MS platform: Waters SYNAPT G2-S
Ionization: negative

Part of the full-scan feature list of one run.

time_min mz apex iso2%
13.73 102.948 1.6e3 -
13.73 294.830 3.6e2 -
13.73 453.793 2.7e2 -
13.76 262.858 6.9e2 -
13.76 166.910 5.7e2 -
13.76 408.823 4.0e2 -
13.76 334.866 3.6e2 -
13.76 521.775 3.0e2 -
13.76 424.793 2.8e2 -
13.77 335.865 3.8e2 -
13.77 424.784 3.5e2 -
13.77 190.873 3.3e2 -
13.77 143.936 2.5e2 -
13.77 472.837 2.4e2 -
13.79 150.915 1.1e3 -
13.79 240.911 5.8e2 -
13.79 191.932 5.0e2 -
13.81 148.900 2.6e2 -
13.82 263.866 6.0e2 -
13.84 217.860 3.8e2 -
13.86 631.186 2.5e2 -
13.88 307.856 1.1e3 -
13.88 453.786 5.0e2 -
13.89 339.828 2.8e2 -
13.91 196.884 2.7e2 -
13.91 437.815 2.5e2 -
13.96 196.919 2.4e2 -
14.01 207.931 2.9e2 -
14.06 195.912 4.6e2 -
14.19 151.922 4.0e2 -
14.22 112.985 2.8e2 -
14.24 291.883 2.5e2 -
14.36 411.984 2.6e2 -
14.39 307.859 2.7e2 -
14.50 289.886 2.7e2 -
